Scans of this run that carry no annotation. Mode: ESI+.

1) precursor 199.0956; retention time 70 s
{91.052, 44}
{105.032, 46}
{109.096, 51}
{111.040, 46}
{119.060, 53}
{119.090, 52}
{123.075, 57}
{124.999, 69}
{126.060, 54}
{126.091, 50}
{128.950, 53}
{135.078, 43}
{137.053, 46}
{140.077, 50}
{147.081, 49}
{155.078, 57}
{163.067, 61}
{176.983, 52}
{178.064, 70}
{181.099, 57}
{182.989, 49}
{199.092, 100}

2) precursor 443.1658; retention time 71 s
{86.097, 12}
{128.076, 10}
{132.097, 37}
{133.062, 10}
{157.112, 12}
{163.090, 13}
{199.004, 13}
{213.110, 14}
{225.108, 10}
{225.155, 13}
{228.088, 11}
{232.247, 11}
{233.078, 100}
{234.077, 11}
{244.964, 11}
{269.134, 13}
{275.118, 11}
{283.024, 11}
{285.125, 13}
{300.981, 11}
{325.082, 11}
{401.112, 11}

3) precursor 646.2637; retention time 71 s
{91.090, 18}
{105.040, 18}
{115.055, 18}
{149.059, 100}
{150.059, 18}
{164.082, 19}
{265.102, 18}
{266.716, 17}
{314.669, 26}
{315.124, 86}
{315.184, 20}
{316.131, 27}
{332.144, 28}
{333.160, 15}
{335.220, 16}
{337.105, 93}
{338.116, 20}
{342.969, 20}
{439.136, 19}
{491.585, 16}
{511.056, 17}
{514.134, 19}

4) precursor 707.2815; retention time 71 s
{233.102, 15}
{261.110, 22}
{338.120, 13}
{343.046, 21}
{350.323, 14}
{360.999, 17}
{363.042, 18}
{365.136, 100}
{366.142, 21}
{370.055, 16}
{395.162, 20}
{396.186, 15}
{408.058, 14}
{419.105, 22}
{428.126, 20}
{429.064, 15}
{436.923, 17}
{470.960, 13}
{477.005, 15}
{496.060, 14}
{528.549, 21}
{674.137, 18}

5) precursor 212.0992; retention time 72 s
{91.054, 4}
{95.048, 4}
{95.118, 4}
{105.032, 64}
{106.035, 4}
{107.046, 4}
{108.089, 3}
{110.036, 4}
{123.042, 4}
{125.058, 3}
{133.085, 5}
{144.002, 4}
{145.862, 5}
{149.059, 100}
{150.063, 20}
{159.051, 4}
{167.156, 6}
{170.938, 4}
{171.133, 3}
{189.040, 4}
{193.122, 5}
{195.119, 4}

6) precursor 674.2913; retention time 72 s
{149.056, 45}
{150.059, 40}
{160.106, 35}
{163.074, 75}
{225.105, 49}
{242.042, 41}
{285.165, 34}
{303.088, 32}
{315.121, 38}
{329.235, 38}
{332.141, 39}
{337.106, 43}
{340.962, 36}
{343.153, 100}
{344.163, 44}
{365.074, 39}
{365.133, 90}
{405.183, 32}
{450.911, 40}
{517.181, 33}
{531.015, 38}
{672.136, 36}

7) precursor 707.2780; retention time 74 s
{121.101, 16}
{223.129, 15}
{234.077, 19}
{263.151, 14}
{313.134, 13}
{340.064, 17}
{363.038, 16}
{364.756, 17}
{365.135, 100}
{366.137, 50}
{367.151, 15}
{380.705, 12}
{395.096, 21}
{399.001, 19}
{399.029, 12}
{399.180, 16}
{408.897, 15}
{447.058, 15}
{447.239, 15}
{470.068, 17}
{494.477, 17}
{623.177, 17}

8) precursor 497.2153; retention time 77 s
{139.973, 8}
{149.055, 6}
{153.052, 6}
{178.059, 8}
{185.082, 6}
{205.108, 6}
{215.056, 6}
{227.087, 6}
{261.105, 6}
{288.127, 7}
{317.124, 11}
{323.954, 6}
{337.105, 100}
{338.110, 19}
{339.113, 11}
{347.142, 7}
{351.142, 7}
{365.139, 6}
{366.139, 12}
{376.103, 6}
{397.105, 6}
{477.049, 6}

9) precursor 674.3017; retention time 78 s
{105.032, 19}
{132.114, 19}
{149.057, 23}
{150.064, 20}
{163.075, 100}
{164.081, 37}
{305.162, 20}
{305.318, 19}
{315.132, 19}
{316.127, 19}
{332.150, 20}
{337.103, 41}
{338.105, 22}
{343.155, 69}
{359.208, 23}
{360.184, 25}
{365.142, 91}
{366.127, 19}
{388.059, 22}
{391.099, 30}
{520.066, 23}
{637.053, 19}

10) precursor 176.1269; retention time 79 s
{76.103, 5}
{95.083, 28}
{97.064, 40}
{99.076, 37}
{105.026, 42}
{107.083, 50}
{110.043, 55}
{115.077, 53}
{125.090, 16}
{132.043, 29}
{133.098, 36}
{141.087, 56}
{142.096, 50}
{143.104, 87}
{147.038, 26}
{151.940, 39}
{153.018, 29}
{154.055, 43}
{158.008, 39}
{159.103, 100}
{166.030, 49}

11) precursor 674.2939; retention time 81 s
{105.033, 16}
{134.112, 20}
{149.058, 32}
{163.075, 100}
{164.082, 17}
{246.815, 20}
{263.122, 19}
{282.086, 16}
{291.033, 17}
{315.122, 43}
{332.141, 18}
{337.102, 37}
{343.153, 67}
{344.160, 37}
{361.178, 16}
{365.132, 21}
{369.303, 18}
{387.064, 20}
{391.048, 21}
{553.955, 16}
{560.120, 19}
{586.948, 20}

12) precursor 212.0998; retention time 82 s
{104.137, 3}
{105.033, 32}
{106.038, 6}
{109.096, 4}
{110.943, 3}
{121.029, 5}
{123.043, 3}
{125.059, 3}
{129.088, 3}
{140.051, 4}
{148.917, 3}
{149.060, 100}
{150.062, 17}
{151.037, 6}
{153.096, 3}
{156.161, 4}
{166.161, 3}
{167.068, 3}
{169.126, 5}
{179.031, 3}
{193.123, 4}
{195.068, 4}

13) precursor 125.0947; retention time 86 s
{79.098, 33}
{97.064, 23}
{106.016, 29}
{106.962, 27}
{107.085, 57}
{125.099, 100}

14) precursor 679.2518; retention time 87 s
{155.995, 3}
{163.070, 3}
{243.106, 2}
{261.130, 4}
{287.945, 2}
{306.827, 3}
{322.828, 3}
{328.979, 3}
{333.211, 3}
{337.103, 40}
{337.181, 3}
{338.107, 10}
{364.107, 3}
{365.136, 100}
{365.364, 3}
{365.681, 3}
{366.139, 24}
{367.141, 4}
{401.033, 3}
{419.154, 3}
{466.051, 3}
{581.150, 3}

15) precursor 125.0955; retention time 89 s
{75.895, 40}
{83.049, 38}
{92.022, 36}
{97.068, 36}
{97.993, 28}
{106.987, 21}
{107.085, 38}
{125.092, 100}

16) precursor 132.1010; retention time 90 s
{78.907, 11}
{86.094, 67}
{87.097, 20}
{113.964, 12}
{132.101, 100}

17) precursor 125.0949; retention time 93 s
{88.949, 58}
{103.023, 54}
{106.939, 50}
{106.991, 59}
{107.013, 54}
{125.098, 100}

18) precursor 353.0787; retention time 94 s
{105.035, 68}
{114.089, 70}
{183.099, 62}
{223.135, 70}
{225.087, 64}
{225.108, 56}
{229.038, 84}
{235.131, 66}
{241.010, 53}
{248.906, 42}
{265.018, 58}
{283.028, 51}
{283.061, 79}
{309.074, 82}
{313.197, 44}
{334.129, 41}
{334.188, 52}
{334.220, 42}
{334.297, 45}
{335.286, 47}
{351.215, 100}
{353.083, 66}

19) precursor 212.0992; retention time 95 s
{97.027, 4}
{98.060, 5}
{99.045, 4}
{105.033, 39}
{106.047, 4}
{131.847, 5}
{133.098, 4}
{135.078, 5}
{141.048, 4}
{149.059, 100}
{150.062, 18}
{151.067, 4}
{167.070, 7}
{169.118, 4}
{173.120, 4}
{188.052, 5}
{190.991, 4}
{195.081, 4}
{195.128, 4}
{196.118, 4}
{201.059, 4}
{210.140, 5}

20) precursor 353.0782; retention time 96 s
{109.061, 100}
{131.047, 92}
{131.086, 76}
{151.096, 70}
{167.121, 77}
{168.127, 80}
{181.125, 68}
{191.134, 91}
{195.098, 76}
{199.156, 85}
{219.132, 86}
{249.141, 83}
{253.148, 71}
{296.074, 74}
{327.071, 77}
{331.204, 89}
{335.275, 77}
{337.079, 79}
{344.208, 80}
{351.124, 70}
{351.181, 100}
{351.224, 70}

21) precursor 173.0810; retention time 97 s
{93.070, 60}
{105.034, 44}
{109.096, 45}
{114.090, 64}
{115.075, 43}
{120.047, 49}
{135.048, 56}
{137.093, 43}
{138.051, 32}
{139.076, 55}
{147.019, 45}
{154.119, 63}
{155.069, 65}
{155.103, 58}
{156.108, 63}
{156.134, 40}
{157.087, 36}
{167.947, 58}
{173.078, 100}

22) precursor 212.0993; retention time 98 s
{105.033, 37}
{105.071, 3}
{106.008, 3}
{106.038, 5}
{109.061, 3}
{119.084, 3}
{123.044, 3}
{123.082, 4}
{124.121, 3}
{126.053, 3}
{139.004, 3}
{148.947, 4}
{149.017, 3}
{149.059, 100}
{150.063, 16}
{151.070, 4}
{167.074, 3}
{169.124, 4}
{178.093, 3}
{195.097, 3}
{195.128, 4}
{198.153, 3}

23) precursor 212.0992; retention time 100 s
{83.028, 5}
{105.033, 63}
{106.041, 4}
{109.059, 5}
{123.040, 8}
{142.084, 6}
{147.026, 6}
{149.060, 100}
{150.062, 17}
{151.105, 5}
{151.171, 4}
{165.087, 5}
{167.061, 8}
{169.121, 5}
{191.062, 5}
{193.062, 7}
{193.158, 4}
{195.096, 9}
{195.122, 5}
{196.129, 5}
{209.069, 5}
{212.098, 4}

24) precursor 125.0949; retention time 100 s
{97.062, 75}
{98.066, 40}
{102.966, 39}
{105.071, 26}
{106.992, 34}
{107.058, 51}
{108.040, 32}
{125.094, 100}

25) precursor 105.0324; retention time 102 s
{74.960, 15}
{90.018, 3}
{105.033, 100}

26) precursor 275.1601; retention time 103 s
{106.049, 53}
{110.095, 32}
{111.077, 38}
{115.113, 35}
{129.061, 29}
{130.048, 36}
{137.061, 32}
{137.095, 43}
{150.062, 44}
{159.119, 30}
{173.078, 35}
{178.083, 34}
{185.079, 32}
{211.060, 32}
{212.043, 29}
{217.101, 34}
{223.129, 30}
{239.087, 55}
{239.236, 35}
{244.053, 31}
{247.097, 34}
{257.154, 100}

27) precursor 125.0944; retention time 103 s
{84.957, 52}
{97.064, 70}
{103.027, 100}
{125.094, 79}

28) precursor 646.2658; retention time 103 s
{149.059, 100}
{149.081, 10}
{149.090, 12}
{191.035, 9}
{223.084, 12}
{225.114, 9}
{315.124, 43}
{316.127, 39}
{326.008, 13}
{332.151, 28}
{333.156, 9}
{333.195, 10}
{335.169, 9}
{335.220, 12}
{337.107, 53}
{338.109, 16}
{347.101, 10}
{348.076, 14}
{367.136, 9}
{371.097, 8}
{469.098, 8}
{604.223, 10}

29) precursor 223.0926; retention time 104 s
{85.061, 47}
{98.952, 38}
{111.984, 47}
{123.082, 56}
{139.074, 71}
{141.975, 20}
{143.109, 59}
{149.864, 42}
{159.976, 28}
{166.063, 94}
{177.052, 39}
{178.085, 32}
{183.096, 49}
{189.095, 52}
{189.121, 73}
{204.024, 57}
{206.122, 59}
{207.065, 38}
{223.090, 100}

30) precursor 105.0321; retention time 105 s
{79.200, 17}
{105.033, 100}

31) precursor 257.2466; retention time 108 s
{105.037, 43}
{115.043, 41}
{117.090, 34}
{125.021, 40}
{129.113, 27}
{135.046, 29}
{135.129, 30}
{139.072, 39}
{159.106, 32}
{162.010, 34}
{163.073, 100}
{163.101, 34}
{164.087, 31}
{165.081, 36}
{199.091, 40}
{204.061, 34}
{213.185, 30}
{216.048, 33}
{230.083, 28}
{239.145, 55}
{240.118, 38}
{254.012, 32}

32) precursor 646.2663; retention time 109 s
{149.059, 100}
{150.061, 10}
{151.167, 8}
{170.828, 11}
{231.073, 8}
{241.035, 8}
{244.749, 7}
{251.150, 8}
{288.117, 8}
{297.152, 7}
{300.147, 8}
{311.051, 11}
{315.123, 35}
{316.131, 7}
{331.196, 7}
{331.793, 7}
{332.145, 17}
{333.145, 9}
{337.103, 79}
{337.153, 9}
{447.024, 7}
{561.193, 8}

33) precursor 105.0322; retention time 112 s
{90.017, 33}
{93.408, 3}
{93.612, 5}
{95.617, 3}
{105.034, 100}

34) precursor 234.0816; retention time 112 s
{89.887, 19}
{97.031, 41}
{105.035, 28}
{125.095, 18}
{137.065, 38}
{151.189, 28}
{165.089, 18}
{169.175, 26}
{171.104, 31}
{192.086, 21}
{199.091, 59}
{199.132, 14}
{202.132, 26}
{205.013, 26}
{209.069, 32}
{209.947, 23}
{210.953, 15}
{215.855, 7}
{217.143, 26}
{229.739, 11}
{232.247, 8}
{234.080, 100}

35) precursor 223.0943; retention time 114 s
{85.063, 16}
{103.053, 15}
{105.032, 20}
{123.080, 20}
{131.086, 17}
{134.095, 16}
{137.109, 16}
{138.042, 22}
{141.958, 26}
{159.970, 15}
{161.094, 14}
{163.080, 16}
{175.837, 21}
{177.139, 15}
{181.127, 15}
{189.119, 14}
{202.087, 25}
{205.119, 16}
{206.091, 14}
{206.128, 13}
{207.140, 14}
{223.095, 100}

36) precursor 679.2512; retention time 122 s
{281.278, 4}
{285.992, 3}
{314.183, 3}
{324.885, 3}
{328.136, 3}
{337.105, 60}
{338.107, 8}
{339.110, 3}
{343.058, 3}
{349.167, 3}
{359.434, 3}
{365.071, 3}
{365.137, 100}
{366.141, 24}
{366.258, 3}
{367.140, 11}
{381.104, 3}
{401.148, 3}
{446.121, 3}
{466.145, 4}
{469.150, 3}
{677.233, 3}

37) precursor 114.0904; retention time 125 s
{95.027, 9}
{97.062, 9}
{100.981, 8}
{114.091, 100}

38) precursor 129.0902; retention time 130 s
{83.083, 50}
{111.041, 40}
{111.079, 100}
{112.081, 29}
{113.091, 26}
{129.089, 52}

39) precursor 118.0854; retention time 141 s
{100.022, 13}
{113.960, 12}
{118.085, 100}

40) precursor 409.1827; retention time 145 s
{110.076, 11}
{121.064, 9}
{138.051, 10}
{147.120, 10}
{189.002, 9}
{191.145, 10}
{195.101, 10}
{197.135, 11}
{222.070, 9}
{223.097, 10}
{247.128, 10}
{248.937, 9}
{261.142, 9}
{269.085, 10}
{303.161, 9}
{323.096, 10}
{345.148, 12}
{346.139, 10}
{363.163, 12}
{391.127, 11}
{391.200, 11}
{409.186, 100}

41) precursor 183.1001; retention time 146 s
{97.072, 24}
{107.050, 28}
{107.091, 24}
{110.089, 24}
{112.085, 24}
{113.958, 21}
{121.059, 28}
{125.057, 21}
{129.054, 22}
{136.107, 27}
{137.061, 23}
{137.128, 24}
{141.977, 30}
{144.179, 24}
{153.037, 23}
{154.062, 33}
{155.106, 26}
{159.071, 31}
{165.091, 32}
{167.070, 25}
{172.056, 27}
{183.098, 100}

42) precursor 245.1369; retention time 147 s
{95.048, 46}
{95.085, 54}
{99.041, 72}
{108.091, 50}
{110.072, 42}
{111.088, 44}
{114.089, 45}
{121.097, 77}
{123.081, 55}
{148.122, 44}
{153.095, 47}
{168.148, 43}
{169.123, 54}
{187.092, 100}
{193.126, 44}
{209.115, 82}
{209.155, 81}
{211.132, 56}
{223.055, 48}
{226.165, 43}
{227.124, 48}
{227.164, 49}

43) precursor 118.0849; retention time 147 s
{82.979, 25}
{89.058, 24}
{91.058, 21}
{118.084, 100}

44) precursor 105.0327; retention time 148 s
{99.605, 2}
{105.033, 100}

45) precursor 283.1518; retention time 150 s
{95.052, 8}
{98.976, 9}
{113.063, 9}
{119.081, 7}
{133.128, 8}
{139.111, 7}
{149.132, 10}
{153.128, 8}
{161.134, 11}
{177.097, 8}
{181.082, 9}
{183.072, 8}
{199.107, 8}
{203.114, 8}
{205.123, 8}
{227.119, 8}
{248.138, 7}
{251.088, 8}
{265.141, 17}
{266.145, 8}
{281.131, 13}
{283.152, 100}

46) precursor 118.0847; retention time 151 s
{99.045, 17}
{118.085, 100}

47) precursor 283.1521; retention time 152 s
{99.043, 13}
{105.032, 9}
{107.083, 8}
{116.105, 8}
{133.101, 9}
{135.115, 9}
{151.044, 9}
{151.074, 17}
{161.096, 8}
{171.788, 8}
{173.091, 10}
{191.106, 8}
{207.098, 13}
{223.130, 8}
{229.119, 8}
{233.076, 9}
{239.940, 8}
{265.144, 13}
{266.141, 8}
{268.094, 10}
{281.190, 9}
{283.152, 100}

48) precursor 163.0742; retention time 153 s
{83.071, 4}
{84.955, 9}
{105.033, 100}
{106.034, 9}
{107.009, 4}
{117.049, 10}
{118.066, 10}
{121.103, 9}
{124.096, 11}
{127.923, 3}
{131.049, 25}
{132.926, 7}
{143.997, 8}
{145.032, 14}
{145.066, 10}
{163.075, 41}

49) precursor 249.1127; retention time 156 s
{85.065, 29}
{100.048, 28}
{117.070, 31}
{130.025, 31}
{145.066, 27}
{157.098, 47}
{159.079, 50}
{168.140, 30}
{171.081, 27}
{173.081, 33}
{173.099, 31}
{175.099, 37}
{189.092, 80}
{193.068, 27}
{196.143, 27}
{204.074, 54}
{213.111, 54}
{216.097, 29}
{230.174, 29}
{231.125, 72}
{242.119, 29}
{249.113, 100}

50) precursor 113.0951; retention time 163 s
{85.061, 13}
{95.009, 22}
{95.082, 100}
{113.096, 76}

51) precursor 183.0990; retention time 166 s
{97.066, 8}
{107.087, 10}
{109.086, 10}
{120.088, 11}
{121.099, 18}
{123.042, 9}
{123.077, 10}
{126.062, 11}
{131.977, 10}
{134.061, 8}
{137.093, 11}
{141.087, 12}
{142.048, 13}
{142.957, 10}
{148.081, 10}
{155.075, 10}
{155.105, 9}
{157.104, 12}
{160.071, 8}
{162.053, 12}
{165.086, 20}
{183.100, 100}

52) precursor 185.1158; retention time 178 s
{93.066, 52}
{107.083, 47}
{109.061, 40}
{128.040, 31}
{131.093, 35}
{139.076, 43}
{139.113, 57}
{140.838, 55}
{141.093, 54}
{141.956, 33}
{143.104, 43}
{144.148, 50}
{149.094, 40}
{153.055, 39}
{161.035, 43}
{163.113, 37}
{163.962, 38}
{166.097, 33}
{167.121, 38}
{169.085, 45}
{173.065, 52}
{185.116, 100}

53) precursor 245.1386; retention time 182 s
{97.100, 10}
{107.083, 5}
{118.930, 3}
{125.096, 15}
{127.052, 4}
{135.084, 5}
{149.092, 3}
{151.112, 3}
{162.008, 3}
{163.110, 6}
{169.064, 3}
{171.101, 5}
{181.136, 3}
{183.101, 5}
{189.112, 28}
{191.111, 4}
{209.115, 6}
{211.131, 6}
{227.128, 42}
{228.130, 9}
{235.119, 3}
{245.139, 100}

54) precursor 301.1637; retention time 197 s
{107.089, 34}
{127.072, 34}
{128.074, 34}
{135.120, 38}
{140.072, 37}
{145.087, 36}
{153.126, 37}
{158.090, 35}
{159.121, 34}
{161.143, 35}
{178.091, 37}
{183.094, 34}
{209.114, 45}
{247.093, 36}
{255.156, 36}
{257.143, 35}
{265.143, 41}
{265.179, 60}
{267.163, 68}
{267.207, 36}
{275.108, 43}
{301.165, 100}

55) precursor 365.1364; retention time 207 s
{93.069, 7}
{107.089, 6}
{109.065, 7}
{131.056, 6}
{143.073, 7}
{155.107, 6}
{168.132, 6}
{173.094, 9}
{195.103, 6}
{201.133, 6}
{235.131, 6}
{243.095, 9}
{251.123, 12}
{256.190, 9}
{267.159, 7}
{293.134, 13}
{319.195, 6}
{346.202, 9}
{347.209, 6}
{349.201, 16}
{363.175, 14}
{365.137, 100}

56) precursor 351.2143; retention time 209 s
{123.117, 5}
{126.059, 4}
{127.075, 5}
{153.094, 4}
{167.110, 5}
{179.120, 5}
{221.135, 4}
{222.147, 5}
{235.095, 10}
{247.147, 4}
{267.750, 5}
{282.132, 5}
{293.177, 4}
{315.161, 6}
{315.187, 6}
{332.220, 6}
{333.205, 12}
{334.311, 6}
{335.187, 6}
{349.158, 5}
{349.200, 7}
{351.214, 100}

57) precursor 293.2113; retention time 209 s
{97.063, 67}
{107.085, 47}
{119.083, 52}
{121.068, 39}
{122.087, 39}
{126.129, 47}
{145.111, 43}
{151.113, 39}
{160.985, 64}
{163.075, 39}
{165.127, 70}
{170.089, 41}
{170.117, 39}
{182.068, 44}
{193.120, 80}
{211.140, 71}
{257.143, 56}
{257.165, 41}
{267.165, 39}
{272.100, 41}
{274.140, 64}
{275.207, 100}

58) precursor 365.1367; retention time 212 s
{83.048, 9}
{111.082, 9}
{122.103, 10}
{137.098, 8}
{153.089, 14}
{165.064, 8}
{167.105, 9}
{172.115, 8}
{176.125, 10}
{177.095, 8}
{189.130, 8}
{198.117, 9}
{231.128, 12}
{233.117, 20}
{251.122, 11}
{303.169, 12}
{329.257, 9}
{348.276, 9}
{349.200, 11}
{363.175, 19}
{363.213, 13}
{365.139, 100}

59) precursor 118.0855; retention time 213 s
{87.047, 14}
{111.966, 15}
{118.085, 100}

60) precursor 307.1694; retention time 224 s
{99.078, 66}
{107.049, 66}
{107.085, 58}
{123.082, 51}
{131.048, 94}
{131.088, 91}
{135.083, 100}
{143.086, 52}
{143.107, 60}
{148.089, 54}
{163.075, 75}
{169.100, 52}
{179.095, 56}
{187.107, 52}
{219.136, 53}
{224.030, 54}
{249.113, 64}
{273.144, 56}
{273.192, 80}
{289.186, 66}
{291.195, 62}
{305.161, 62}

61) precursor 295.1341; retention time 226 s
{105.069, 68}
{111.078, 29}
{133.045, 27}
{133.066, 39}
{139.079, 27}
{160.091, 28}
{163.062, 53}
{165.087, 35}
{195.095, 43}
{206.114, 33}
{207.031, 31}
{241.091, 36}
{247.080, 37}
{254.101, 28}
{261.182, 29}
{269.167, 28}
{276.145, 31}
{277.259, 29}
{279.146, 28}
{293.136, 41}
{293.211, 45}
{295.134, 100}

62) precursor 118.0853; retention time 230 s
{75.041, 15}
{99.045, 15}
{99.075, 16}
{102.051, 18}
{118.085, 100}

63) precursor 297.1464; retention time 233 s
{99.079, 16}
{125.058, 10}
{134.103, 8}
{151.108, 9}
{181.061, 7}
{199.076, 15}
{205.066, 8}
{209.104, 7}
{209.119, 6}
{211.076, 23}
{218.067, 11}
{223.076, 13}
{225.089, 10}
{237.092, 33}
{238.099, 8}
{239.106, 8}
{243.116, 6}
{251.108, 9}
{261.128, 7}
{279.138, 52}
{280.139, 8}
{297.149, 100}

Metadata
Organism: Homo sapiens
MS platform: maXis
Preparation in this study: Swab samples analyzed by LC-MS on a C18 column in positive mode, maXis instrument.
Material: skin swab, chest
Method: C18 column, positive mode, maXis
Project: Surferbiome London
MassIVE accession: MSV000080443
